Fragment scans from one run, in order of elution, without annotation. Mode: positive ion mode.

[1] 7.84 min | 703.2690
129.9872|28.8; 157.1023|42.3; 158.9669|30.9; 226.9533|100.0; 232.1303|32.9; 359.1719|32.2; 479.2589|48.3; 505.3619|31.5; 543.1193|29.5; 591.3707|29.5; 671.9195|41.6; 699.4510|41.6; 699.9564|36.2; 701.4771|34.9

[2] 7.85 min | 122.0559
106.0672|100.0; 107.0742|56.5

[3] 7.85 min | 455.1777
139.9818|8.9; 184.8960|69.7; 218.0561|66.1; 242.0746|100.0; 252.2368|69.7; 252.9801|58.9; 364.1873|69.7; 371.1617|80.4; 385.1501|50.0; 399.2403|66.1; 410.3197|58.9; 412.8433|87.6; 442.3347|51.8

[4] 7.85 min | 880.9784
116.0528|17.8; 172.1148|56.1; 173.1188|13.9; 268.0256|10.9; 286.0371|9.5; 288.0345|8.7; 411.0780|8.2; 471.1024|100.0; 472.1087|24.2; 473.1020|79.4; 474.1055|23.4; 475.0990|22.4; 475.1530|8.5; 663.8652|8.2

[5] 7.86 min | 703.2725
125.0965|79.1; 147.0024|80.7; 158.9560|83.9; 158.9790|82.3; 184.8905|79.1; 226.9470|80.7; 270.7002|77.4; 378.3024|77.4; 591.3892|100.0; 592.3990|77.4; 664.9476|87.1; 670.3893|92.0; 673.4272|82.3; 699.9863|90.3

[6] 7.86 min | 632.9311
104.0578|30.2; 106.0344|45.1; 149.0243|33.3; 161.1063|39.5; 205.0712|30.2; 217.1167|23.6; 226.9448|62.1; 274.1314|62.1; 292.1452|100.0; 293.1672|26.1; 324.1002|27.2; 343.1581|25.6; 346.7734|24.6; 571.4247|25.6

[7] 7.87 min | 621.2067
173.1303|61.5; 184.8878|84.3; 197.9770|75.8; 244.9474|60.0; 252.8725|67.2; 265.9599|61.5; 305.1832|71.5; 311.3121|61.5; 364.2101|78.6; 584.3858|81.5; 584.7852|65.7; 586.9482|60.0; 599.0207|60.0; 619.4124|100.0

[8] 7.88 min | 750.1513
185.8933|10.0; 226.9480|10.8; 351.0750|15.9; 382.1836|10.3; 385.1776|11.3; 653.3032|9.4; 693.3338|15.9; 694.3327|13.6; 694.3638|11.1; 709.3775|100.0; 710.3862|56.1; 711.3813|69.8; 712.3781|45.2; 747.5563|14.4

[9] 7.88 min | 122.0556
106.0017|11.9; 106.0677|100.0; 107.0731|73.9; 108.0754|38.8

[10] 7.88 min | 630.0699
130.0645|32.7; 145.0856|32.7; 161.1104|51.3; 163.1212|58.3; 171.0881|55.1; 184.8838|58.3; 204.0725|76.9; 227.0942|34.6; 258.2720|37.2; 267.1460|68.6; 286.0335|33.3; 292.1480|100.0; 627.4002|35.9; 628.3469|34.0

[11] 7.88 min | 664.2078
135.1014|46.1; 184.8848|43.2; 283.2609|45.1; 355.1627|54.9; 362.2606|55.9; 463.1777|40.2; 495.2706|40.2; 549.0219|52.9; 598.3929|52.0; 620.4078|58.8; 661.3317|68.6; 661.4488|52.0; 661.4880|100.0; 662.3671|62.7

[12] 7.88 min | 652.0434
106.1370|68.5; 129.9896|50.0; 137.1308|51.1; 175.0316|50.0; 223.0870|58.7; 234.2337|70.7; 238.1212|47.8; 330.9004|54.3; 465.1528|81.5; 467.1655|51.1; 489.0582|53.3; 649.4440|100.0; 650.4295|70.7; 650.4691|77.2

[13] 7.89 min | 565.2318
133.0596|28.2; 184.8905|26.3; 186.8851|32.7; 191.0794|25.6; 197.0765|34.0; 226.9525|48.7; 253.0373|30.1; 282.2726|35.9; 303.1909|33.3; 338.3383|30.1; 369.1994|26.9; 448.8511|31.4; 562.3795|41.7; 563.3755|100.0

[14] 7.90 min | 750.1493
238.0596|11.7; 521.2131|10.0; 637.2944|12.1; 693.3482|17.3; 694.3610|13.2; 695.3481|14.6; 700.4257|9.8; 709.3780|100.0; 709.7480|10.9; 710.3841|72.9; 711.3759|72.8; 712.3776|29.6; 713.3963|13.6; 714.4225|12.5

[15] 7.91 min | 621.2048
107.9689|46.5; 282.2775|35.3; 295.0399|44.0; 451.3210|36.2; 473.0946|39.7; 503.3822|37.1; 579.3114|40.5; 580.7158|39.7; 590.3090|48.3; 611.3540|44.8; 617.4280|100.0; 618.6390|48.3; 619.4061|37.9; 619.4186|51.7

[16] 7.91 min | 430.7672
146.1230|39.0; 158.9637|48.6; 184.1579|40.0; 184.8879|23.8; 190.0654|14.3; 243.9050|43.8; 309.2787|26.7; 311.2915|100.0; 312.2962|32.4; 329.1395|21.9; 350.1431|44.8; 382.1251|23.8; 390.2170|30.5; 428.3492|39.0

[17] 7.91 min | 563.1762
123.0879|52.7; 133.0618|45.2; 177.0781|47.3; 179.0716|100.0; 184.8915|45.2; 226.9499|73.1; 336.0941|58.1; 403.4668|53.8; 446.5305|45.2; 448.2734|68.8; 451.2240|48.4; 545.0092|61.3; 561.3252|47.3; 561.3996|87.1

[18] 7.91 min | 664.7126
123.9417|46.2; 184.8906|47.3; 200.1392|48.4; 226.9510|75.3; 250.1707|48.4; 301.9825|51.6; 311.2314|59.1; 311.2946|100.0; 327.0702|58.1; 347.8231|49.5; 391.3055|83.9; 628.9160|49.5; 662.4302|91.4; 662.4651|79.6

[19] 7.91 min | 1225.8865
176.9324|80.4; 209.0204|80.4; 226.9520|84.3; 267.0061|94.1; 282.0552|100.0; 294.9374|84.3; 326.9046|88.2; 341.0048|86.3; 357.0722|94.1; 359.0439|90.2; 486.9125|82.4; 537.9326|88.2; 727.3802|90.2; 1174.3612|90.2

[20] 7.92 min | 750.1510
209.1383|11.7; 226.9531|12.6; 387.1949|12.6; 487.1888|10.0; 625.0660|10.9; 693.3411|13.5; 694.3392|16.2; 695.3461|18.2; 709.3763|100.0; 710.3781|62.8; 711.2269|11.7; 711.3774|91.5; 712.3729|26.1; 747.5083|14.4

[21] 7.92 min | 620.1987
144.0804|92.2; 216.9260|71.9; 233.2567|79.7; 265.9728|82.8; 329.2428|100.0; 340.3655|87.5; 346.8029|76.6; 372.1763|67.2; 547.8795|67.2; 600.6194|68.8; 603.4078|65.6; 618.1538|84.4; 618.4094|100.0; 618.4501|81.3

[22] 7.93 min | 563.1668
158.9670|62.5; 179.0699|100.0; 197.0860|54.5; 281.2401|63.6; 282.0083|56.8; 326.8469|55.7; 397.2385|57.9; 448.2564|62.5; 503.3302|94.3; 541.9142|63.6; 560.4271|70.4; 560.6193|57.9; 561.3986|61.4; 561.4868|62.5

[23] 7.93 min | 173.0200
106.0836|35.2; 128.0747|53.9; 130.0690|43.9; 141.0654|49.4; 145.0751|100.0; 156.0849|54.9; 157.0866|47.2; 159.0902|35.2; 160.0969|79.1; 161.1191|8.8; 171.1353|70.3

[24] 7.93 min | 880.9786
116.0521|26.0; 172.1159|32.5; 173.1093|10.2; 268.0249|17.2; 286.0338|17.2; 362.1580|10.6; 394.1504|13.8; 471.1049|100.0; 472.1030|30.9; 473.1025|24.8; 474.1004|32.7; 667.1048|10.4; 676.4312|11.3; 704.0382|10.4

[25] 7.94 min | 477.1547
149.0292|37.5; 153.0582|41.5; 163.1466|36.2; 172.1165|30.9; 207.0941|27.6; 236.0526|27.6; 237.1731|27.6; 253.0910|30.9; 285.2430|33.5; 365.1961|100.0; 366.1842|32.9; 420.1995|31.6; 459.8341|38.2; 474.2902|28.3

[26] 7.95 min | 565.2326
107.0534|17.0; 158.9916|16.6; 181.0704|17.0; 197.0708|17.3; 226.9562|18.7; 257.0963|19.8; 279.1281|16.6; 279.3343|17.3; 329.2395|24.4; 369.2132|17.0; 414.3087|17.7; 532.3641|17.7; 554.4353|18.0; 563.3710|100.0

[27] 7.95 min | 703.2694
126.0199|43.2; 217.1050|42.4; 341.0306|40.5; 367.1382|44.2; 462.2315|40.5; 477.3248|70.3; 479.2563|94.6; 480.2572|53.2; 535.2910|45.0; 574.5264|50.5; 591.3893|55.0; 592.3859|100.0; 610.0754|44.2; 700.6313|45.9

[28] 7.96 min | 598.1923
123.1144|45.1; 153.1045|45.1; 221.1441|46.0; 311.3087|37.2; 315.1516|37.2; 321.2509|38.9; 347.1813|38.1; 365.2098|49.6; 412.2262|79.6; 452.2602|49.6; 519.2549|46.9; 525.2997|38.9; 595.3552|100.0; 596.3759|62.8

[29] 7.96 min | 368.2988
129.9919|90.2; 180.9847|76.5; 184.8906|54.9; 274.2088|90.2; 282.2761|64.7; 285.0144|62.7; 317.7716|51.0; 325.3304|100.0; 352.6541|80.4; 353.2935|94.1; 366.1575|74.5; 366.2108|29.4

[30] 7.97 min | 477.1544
109.9140|25.0; 110.9975|29.6; 116.0548|46.4; 153.0551|67.9; 155.0536|21.9; 171.0677|40.3; 173.0832|32.2; 173.1145|24.0; 174.1145|25.5; 220.9429|20.9; 253.0720|26.0; 365.1917|100.0; 388.1753|23.0; 393.2304|20.9

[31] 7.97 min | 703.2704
116.0526|43.9; 125.0320|48.8; 125.0565|39.9; 226.9479|61.0; 283.1090|36.6; 329.2388|60.2; 355.9807|37.4; 478.3819|52.9; 479.2511|67.5; 480.2702|36.6; 575.1990|38.2; 591.3839|100.0; 592.3939|61.8; 698.3519|40.7

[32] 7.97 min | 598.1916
155.1850|67.9; 193.8736|53.6; 243.9423|47.6; 283.2564|100.0; 329.2292|53.6; 417.0638|46.4; 427.2911|51.2; 428.0732|45.2; 447.2373|45.2; 497.3010|65.5; 517.3563|54.7; 546.7994|51.2; 552.3376|84.5; 596.3865|48.8

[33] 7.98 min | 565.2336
135.0736|25.3; 197.0849|45.2; 226.9445|32.3; 238.1364|24.7; 239.0956|26.9; 271.2539|23.7; 398.2411|22.0; 411.4050|26.9; 451.2291|31.7; 453.2595|24.2; 504.3561|30.6; 529.2299|29.0; 562.4014|28.0; 563.3730|100.0

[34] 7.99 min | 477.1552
118.0528|21.5; 135.0443|21.1; 153.0541|100.0; 154.0626|19.5; 171.0638|17.6; 174.0531|18.0; 253.0695|21.8; 305.1812|36.0; 306.1779|19.2; 365.1930|33.0; 365.2320|18.4; 366.1878|25.7; 474.3596|17.2; 475.3285|18.4

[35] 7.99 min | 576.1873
95.0755|32.3; 113.1358|31.5; 122.0915|32.3; 146.1204|32.3; 184.8957|33.9; 280.1560|36.2; 374.3021|41.7; 513.3478|33.9; 513.3929|33.1; 541.3436|40.9; 542.3187|48.8; 573.3896|100.0; 573.4055|66.9; 574.4119|32.3

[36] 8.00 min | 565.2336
133.0639|26.1; 158.9630|40.5; 169.0870|25.6; 184.8921|22.6; 197.0810|28.2; 211.0940|29.7; 215.0975|25.1; 226.9518|50.8; 248.1346|24.6; 371.2357|23.1; 372.1719|22.6; 543.2858|25.6; 562.3899|36.4; 563.3725|100.0

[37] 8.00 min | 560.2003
107.0494|35.1; 184.0577|35.1; 190.1201|59.0; 236.1340|40.3; 254.1370|37.3; 308.9283|33.6; 386.2228|35.8; 388.2389|100.0; 467.6723|34.3; 500.3616|39.6; 500.3948|52.2; 501.3647|37.3; 501.3719|34.3; 516.3182|34.3

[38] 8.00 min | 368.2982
100.1105|95.6; 109.1015|86.9; 128.9544|78.2; 156.1333|86.9; 184.8849|60.9; 223.1252|82.6; 231.0670|82.6; 309.1977|21.7; 324.3300|47.8; 325.3370|86.9; 338.2131|45.6; 342.8480|91.3; 350.1425|100.0; 357.8338|45.6

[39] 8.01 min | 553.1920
199.1743|37.0; 216.9287|37.0; 229.1016|40.3; 270.2775|47.9; 298.3416|47.9; 311.3116|42.0; 314.3531|38.7; 391.2826|37.0; 401.3542|44.5; 462.4360|37.8; 537.3042|41.2; 550.6139|100.0; 551.3427|37.0; 551.6340|43.7

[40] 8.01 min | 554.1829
107.0862|67.5; 117.0968|62.3; 158.9286|74.0; 201.9676|63.6; 236.1286|62.3; 246.1790|70.1; 259.9053|64.9; 303.1522|64.9; 387.3713|63.6; 392.2083|64.9; 445.2733|80.5; 551.3129|68.8; 551.3621|100.0; 551.6316|76.6

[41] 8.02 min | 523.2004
130.1596|67.9; 135.0826|81.1; 182.8943|100.0; 184.8842|83.0; 184.9048|100.0; 252.8785|71.7; 253.8764|79.2; 284.2651|67.9; 308.2920|88.7; 327.7575|75.5; 344.1945|98.1; 365.1598|71.7; 455.2653|79.2; 521.3287|67.9

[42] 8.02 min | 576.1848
129.9917|60.8; 184.8878|63.5; 244.8879|60.8; 277.1659|62.2; 346.7877|60.8; 371.1617|100.0; 475.7816|62.2; 534.0751|62.2; 537.3826|62.2; 544.8596|70.3; 548.5919|60.8; 573.3817|66.2; 573.4436|90.5; 573.4954|62.2

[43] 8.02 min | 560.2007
106.0814|56.2; 163.9888|58.4; 234.1160|62.9; 236.1243|68.5; 276.1133|55.1; 277.1394|61.8; 367.9757|57.3; 388.2466|55.1; 436.4019|57.3; 448.2582|100.0; 486.4288|52.8; 501.3706|66.3; 539.0125|60.7; 557.4273|80.9

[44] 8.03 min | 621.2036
168.9392|71.2; 265.9725|100.0; 266.9472|74.2; 269.1793|71.2; 310.3233|75.8; 358.3649|68.2; 403.7901|89.4; 410.1458|74.2; 538.3889|62.1; 608.9389|97.0; 618.3961|66.7; 619.3776|62.1; 619.4376|98.5; 619.4867|83.4

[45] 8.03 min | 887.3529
158.9737|66.7; 227.2017|62.3; 243.9377|75.3; 301.2182|63.7; 330.1800|91.3; 350.3065|62.3; 379.9295|68.1; 464.7845|79.7; 465.2250|66.7; 477.1023|78.3; 523.3711|65.2; 758.4667|62.3; 775.5309|100.0; 885.6411|68.1

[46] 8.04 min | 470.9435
116.0538|74.7; 128.9545|21.5; 129.9907|15.6; 131.1151|18.4; 136.1674|19.4; 172.1132|100.0; 173.1140|31.2; 174.1109|15.6; 184.8877|16.7; 191.0213|18.1; 204.0918|35.4; 205.0967|15.3; 270.0192|18.8; 426.2135|15.3

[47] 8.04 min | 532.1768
133.0906|44.2; 149.0606|46.2; 184.8848|43.3; 226.9439|40.4; 319.2915|48.1; 325.1864|47.1; 347.1808|43.3; 360.7615|43.3; 420.2479|45.2; 429.2857|43.3; 469.3889|47.1; 477.4633|59.6; 529.3710|100.0; 529.4124|53.8

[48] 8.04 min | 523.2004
100.9206|36.4; 184.8907|100.0; 256.1777|31.8; 265.1229|31.8; 276.0968|31.8; 291.9573|35.6; 385.1653|33.3; 421.2481|40.9; 455.2400|28.8; 479.3177|37.9; 482.3013|51.5; 498.9440|35.6; 520.4023|30.3; 521.2471|28.8

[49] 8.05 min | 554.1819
123.0811|59.4; 129.1037|48.5; 168.1205|52.5; 177.1123|52.5; 244.9503|55.4; 269.8655|54.4; 305.1759|58.4; 478.5163|56.4; 517.8312|74.2; 524.8384|50.5; 551.2103|56.4; 551.6296|100.0; 552.3640|55.4; 552.6220|98.0

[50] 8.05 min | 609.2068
265.9629|51.5; 283.2626|73.6; 369.2024|53.7; 376.7436|49.5; 401.9926|62.1; 556.9821|50.5; 575.7284|56.8; 576.3672|50.5; 576.4072|46.3; 576.8663|53.7; 576.8990|100.0; 577.4010|54.7; 606.3875|70.5; 607.4160|87.3

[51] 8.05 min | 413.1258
105.0712|50.0; 107.9654|57.8; 153.1264|64.5; 184.8931|38.9; 189.0099|47.8; 195.0668|46.7; 223.0926|36.7; 243.0787|45.6; 245.0655|43.3; 261.8342|43.3; 297.2831|50.0; 371.1553|55.6; 372.1683|100.0; 411.1624|56.7

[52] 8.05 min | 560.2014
129.1376|68.3; 145.0182|83.4; 192.9461|70.0; 232.8950|68.3; 236.1240|85.0; 309.2259|70.0; 312.2466|86.7; 324.3364|68.3; 353.2818|75.0; 386.2245|73.3; 442.2464|66.7; 536.5896|100.0; 557.3723|70.0; 558.3263|68.3

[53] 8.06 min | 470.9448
103.0935|13.6; 116.0537|40.9; 145.0973|16.6; 172.1156|100.0; 172.1598|14.4; 173.1158|28.3; 196.9838|17.1; 204.0831|19.0; 210.1120|15.2; 226.0512|13.1; 249.0660|20.1; 255.1274|13.1; 287.0469|17.1; 361.1894|23.0

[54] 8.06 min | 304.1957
123.1142|28.5; 134.8699|27.8; 148.9730|22.9; 171.1246|30.6; 193.0898|31.9; 197.1655|29.9; 212.2395|100.0; 212.9168|10.4; 213.2328|33.3; 214.2082|6.9; 261.1357|21.5

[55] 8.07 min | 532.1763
128.9567|34.5; 175.1076|45.4; 226.9509|48.8; 228.1416|35.3; 266.2062|37.0; 366.1356|37.0; 377.1911|36.1; 381.1641|37.8; 444.4840|38.7; 476.2896|34.5; 495.2962|100.0; 527.9432|43.7; 529.3990|45.4; 530.3661|41.2

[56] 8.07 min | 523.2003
130.1539|55.2; 131.1606|58.2; 151.1526|67.2; 184.8908|70.1; 221.1467|62.7; 252.8753|100.0; 270.2710|55.2; 317.2107|55.2; 325.0427|67.2; 385.1729|64.2; 402.2917|59.7; 425.0389|67.2; 480.3900|74.6; 488.3048|61.2

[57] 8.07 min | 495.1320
147.1181|92.5; 155.0707|100.0; 215.9478|75.5; 226.9408|75.5; 282.1383|77.3; 295.0121|73.6; 297.0222|77.3; 305.0993|86.8; 311.8351|75.5; 347.7334|79.2; 425.5109|100.0; 480.9398|96.3; 492.4609|75.5; 493.2342|81.1

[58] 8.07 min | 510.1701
122.0983|91.2; 128.1443|84.2; 135.0063|96.5; 151.1233|75.4; 189.1881|82.5; 193.8650|64.9; 203.0381|61.4; 265.1811|73.7; 337.2401|84.2; 341.3093|100.0; 372.1681|73.7; 413.2593|70.2; 507.3194|100.0; 508.3674|64.9

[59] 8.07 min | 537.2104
152.9885|7.8; 158.9662|7.6; 160.9396|7.8; 184.8865|12.6; 185.0716|7.8; 200.0432|9.2; 258.1084|7.8; 298.3408|7.6; 311.0799|8.1; 353.2442|7.8; 495.2950|100.0; 496.2961|30.9; 497.2979|8.5; 535.2793|8.7

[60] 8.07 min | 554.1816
200.9422|54.3; 236.1102|40.8; 311.2865|41.7; 381.3972|49.5; 413.2540|53.4; 495.3042|75.7; 503.3144|53.4; 510.3174|46.6; 543.2950|59.2; 550.6228|49.5; 550.6516|68.9; 551.6245|100.0; 552.3638|52.4; 552.6325|65.0

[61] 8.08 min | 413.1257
116.0462|17.6; 158.9689|17.1; 169.0329|20.5; 171.0047|19.5; 182.9176|13.8; 182.9714|15.2; 184.8878|21.4; 188.8245|12.9; 189.0145|20.0; 241.9600|14.8; 258.9536|23.8; 260.9463|29.5; 301.1432|100.0; 411.2394|22.4

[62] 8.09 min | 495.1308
131.9735|60.5; 158.9625|63.0; 184.8905|51.9; 205.0513|54.3; 238.8402|54.3; 250.9929|50.6; 283.7993|54.3; 285.7809|64.2; 430.3616|53.1; 479.0742|51.9; 491.3890|51.9; 493.1907|65.4; 493.3046|100.0; 493.3384|96.3

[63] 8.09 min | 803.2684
105.0101|1.9; 158.9743|1.7; 171.0016|2.5; 189.0145|7.7; 207.2172|1.7; 269.1927|1.8; 301.1405|17.7; 302.1427|4.5; 303.1480|2.4; 336.7584|1.8; 408.9904|2.0; 413.2672|100.0; 414.2693|33.9; 415.2722|7.0

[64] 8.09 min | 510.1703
122.1046|54.3; 123.1011|62.2; 158.9589|43.7; 185.8959|42.7; 189.0160|44.7; 221.1361|41.7; 261.1200|43.7; 309.8109|39.8; 363.8000|40.8; 386.2993|39.8; 413.2478|93.2; 423.2770|53.4; 508.2881|43.7; 508.3464|100.0

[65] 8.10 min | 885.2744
181.0516|10.1; 226.9455|15.9; 270.0424|13.7; 300.1763|10.1; 388.8500|9.9; 413.2604|29.6; 413.3085|11.5; 414.2743|17.3; 473.0948|20.0; 475.0811|12.5; 477.0985|11.7; 495.1728|11.1; 495.2969|100.0; 496.3009|40.7

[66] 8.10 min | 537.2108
129.9873|10.7; 133.0824|9.0; 149.0340|10.4; 174.0901|10.0; 226.0246|9.7; 232.2729|9.2; 300.9941|9.5; 318.1867|13.0; 471.2176|10.4; 495.2978|100.0; 496.2990|30.1; 497.3075|10.9; 534.3748|13.0; 534.8212|12.1

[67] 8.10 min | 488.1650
147.9620|47.9; 151.0648|56.2; 158.9639|65.7; 184.8851|53.1; 226.9531|51.0; 249.0683|47.9; 265.1847|51.0; 319.2349|49.0; 322.1718|43.7; 361.1967|100.0; 418.2596|44.8; 457.2640|43.7; 485.3589|46.9; 486.3636|44.8

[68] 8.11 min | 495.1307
147.0729|63.4; 156.1312|62.0; 195.1840|47.9; 199.8017|71.8; 213.1439|60.6; 225.7825|47.9; 237.1518|47.9; 243.0233|50.7; 273.7412|64.8; 277.1103|46.5; 364.8032|53.5; 371.1599|47.9; 459.9966|54.9; 493.3005|100.0

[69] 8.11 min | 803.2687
158.9645|9.6; 161.0335|8.2; 162.9053|8.2; 171.1199|7.4; 189.0139|7.7; 226.9538|13.0; 301.1375|17.6; 310.7964|8.8; 363.7700|8.0; 371.8351|8.3; 372.1783|7.7; 413.2652|100.0; 414.2632|28.7; 421.8946|7.4

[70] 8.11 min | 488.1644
98.9729|79.6; 129.9988|70.4; 133.1216|63.0; 149.1387|96.3; 195.9912|59.2; 214.1388|90.7; 220.1569|63.0; 249.0776|83.3; 304.9193|88.8; 361.1779|92.6; 362.2039|100.0; 413.2806|81.4; 485.3501|68.5; 486.3510|68.5

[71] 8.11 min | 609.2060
135.0067|70.2; 143.9396|82.0; 184.8822|62.6; 185.1019|74.6; 223.1050|65.6; 226.9504|68.6; 241.0479|76.1; 269.1212|62.6; 320.8731|100.0; 321.9936|70.2; 532.8629|71.7; 576.8810|70.2; 605.4069|80.6; 606.9092|64.1

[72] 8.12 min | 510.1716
123.0924|100.0; 156.9480|70.7; 172.1133|62.1; 185.8880|53.5; 204.0893|53.5; 234.1120|55.2; 247.7717|75.9; 268.8503|75.9; 289.8088|58.6; 397.8144|62.1; 413.2604|79.3; 476.2648|62.1; 507.3416|87.9; 508.2617|63.8

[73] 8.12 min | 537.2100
114.0525|55.8; 122.9247|51.6; 128.9570|44.2; 159.0143|44.2; 177.1869|45.3; 216.1063|44.2; 363.7966|49.5; 445.8037|47.4; 452.9084|62.1; 494.4916|45.3; 495.2970|100.0; 496.3061|44.2; 504.3298|45.3; 535.3282|42.1

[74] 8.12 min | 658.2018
156.9605|52.7; 173.1305|50.0; 246.1440|50.0; 252.8767|59.1; 256.1400|59.1; 293.1496|59.1; 343.1880|72.7; 388.8520|55.5; 411.2884|58.2; 440.3701|50.0; 486.2700|60.0; 487.2795|54.5; 488.2885|73.6; 598.4131|100.0

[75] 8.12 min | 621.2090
107.9677|38.7; 201.1035|48.1; 226.9504|40.6; 232.9775|42.5; 347.0703|42.5; 385.1622|41.5; 411.8334|52.8; 414.6777|44.4; 492.0692|41.5; 618.4650|100.0; 618.6276|53.8; 619.3725|39.6; 619.4354|72.7; 619.5439|49.1

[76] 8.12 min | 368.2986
99.0422|93.6; 127.0401|91.5; 128.0658|91.5; 129.9829|68.1; 190.1315|59.6; 244.0079|59.6; 279.0718|87.3; 283.2600|100.0; 324.3261|83.0; 349.1833|70.2; 366.3063|61.7

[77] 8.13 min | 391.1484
116.9894|27.4; 121.0299|30.6; 122.1029|37.9; 129.9896|30.6; 134.0970|41.9; 135.0205|50.0; 149.0240|100.0; 150.0323|31.4; 155.0240|35.5; 157.0028|35.5; 297.3316|32.3; 304.1273|27.4; 329.8947|39.5; 389.3920|32.3

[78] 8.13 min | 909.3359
129.9896|95.4; 174.0272|72.3; 224.1436|75.4; 226.9461|95.4; 227.0942|90.8; 236.0618|72.3; 253.8611|70.8; 283.2331|70.8; 362.9428|75.4; 437.1930|75.4; 517.3611|84.6; 523.3765|100.0; 523.5816|95.4; 572.4008|70.8

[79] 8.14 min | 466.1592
107.9635|68.1; 126.0668|71.0; 132.9976|40.6; 184.8798|52.2; 208.0002|52.2; 224.0572|78.3; 252.9771|88.4; 265.9568|43.5; 284.0778|50.7; 297.1429|49.3; 374.3144|100.0; 385.3026|43.5; 391.2868|58.0; 463.3662|56.5

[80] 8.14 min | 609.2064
142.9480|41.9; 265.1492|47.6; 283.2589|48.6; 283.7559|44.8; 311.2842|61.9; 368.3889|43.8; 369.2336|47.6; 527.6197|52.4; 576.3837|83.8; 605.7915|43.8; 606.3907|49.5; 606.4726|41.9; 606.6343|45.7; 607.4108|100.0

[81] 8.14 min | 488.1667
107.9655|69.8; 121.0977|65.1; 140.0808|68.3; 148.0033|74.6; 200.2069|65.1; 217.1197|79.3; 249.0733|57.1; 259.9989|60.3; 358.3091|60.3; 374.2246|66.7; 447.2881|57.1; 485.3828|55.6; 486.3725|96.8; 486.3775|100.0

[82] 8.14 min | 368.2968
99.0463|97.9; 121.0956|23.9; 185.1831|28.3; 266.1126|97.9; 269.1896|54.3; 312.1627|65.2; 324.3185|97.9; 325.3233|78.3; 331.0416|76.1; 355.1365|100.0; 358.9988|28.3

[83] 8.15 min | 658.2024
133.1078|40.5; 134.9996|38.9; 184.8882|35.9; 246.1452|47.3; 256.1470|35.9; 265.1071|38.9; 310.1650|38.9; 335.1681|40.5; 371.1598|36.6; 374.1527|37.4; 417.2673|37.4; 541.6691|35.1; 656.3488|42.7; 656.4210|100.0

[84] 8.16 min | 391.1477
149.0234|100.0; 150.0219|29.5; 158.9564|28.3; 165.0536|16.3; 166.0113|23.5; 186.8931|22.3; 200.8635|18.1; 218.1149|18.7; 235.9546|22.9; 248.7780|30.7; 281.1801|24.1; 296.3370|21.1; 326.2571|19.9; 389.2426|22.3

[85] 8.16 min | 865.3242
217.1342|64.1; 226.9512|100.0; 250.8952|71.9; 255.2295|64.1; 291.8930|70.3; 352.7885|79.7; 390.8423|73.5; 413.2680|67.2; 462.7877|73.5; 524.1370|79.7; 654.8502|64.1; 792.6022|62.5; 854.9294|65.6; 861.6581|64.1

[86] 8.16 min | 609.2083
133.0733|62.3; 156.9453|57.1; 158.9627|59.7; 202.8938|58.4; 261.0814|58.4; 269.9574|59.7; 283.0474|57.1; 286.9999|72.7; 385.1930|57.1; 400.9840|62.3; 427.3446|62.3; 478.2948|62.3; 576.3671|62.3; 606.3957|100.0

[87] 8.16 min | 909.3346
107.9696|50.6; 158.9614|82.4; 226.9528|85.9; 265.1847|61.2; 270.9753|69.4; 337.0872|53.0; 457.1959|100.0; 535.2954|57.7; 631.0615|53.0; 677.4773|61.2; 735.4917|65.9; 794.4860|53.0; 804.1530|51.8; 906.9365|55.3

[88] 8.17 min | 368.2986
177.8469|85.4; 184.8824|54.6; 186.8877|72.7; 198.1255|61.8; 209.1355|61.8; 227.0791|74.5; 294.7255|81.8; 309.1387|100.0; 324.3196|98.2; 324.3510|78.2; 325.3375|67.3; 329.2369|61.8; 334.2281|85.4; 350.1952|56.4

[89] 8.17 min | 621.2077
132.0787|78.4; 233.1899|75.0; 234.1492|73.3; 240.9611|70.0; 295.9671|75.0; 448.2902|71.7; 485.2187|81.7; 487.0529|86.7; 574.3782|90.0; 585.3677|96.7; 599.3520|91.7; 618.4532|76.7; 618.6266|71.7; 619.4329|100.0

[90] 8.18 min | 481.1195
122.0962|76.8; 133.9793|84.0; 149.1408|60.9; 184.8931|75.3; 186.8957|63.8; 225.0739|73.9; 260.0756|57.9; 285.3132|62.3; 340.2152|55.1; 343.1230|62.3; 371.1631|100.0; 389.0970|59.4; 393.1985|59.4; 479.2708|57.9

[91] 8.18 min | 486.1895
107.9654|20.9; 120.0878|27.0; 147.9885|20.4; 158.9597|23.7; 184.8855|25.6; 227.0189|25.1; 233.0712|20.4; 277.7098|18.0; 368.0370|30.3; 374.2322|100.0; 481.9489|17.1; 483.3590|20.4; 484.2587|24.6; 484.4295|18.0

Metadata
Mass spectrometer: maXis
Run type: standard
Method: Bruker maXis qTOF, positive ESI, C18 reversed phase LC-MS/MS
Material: natural product library compound MLS000517276
Dataset: NIH Natural Products Library
MassIVE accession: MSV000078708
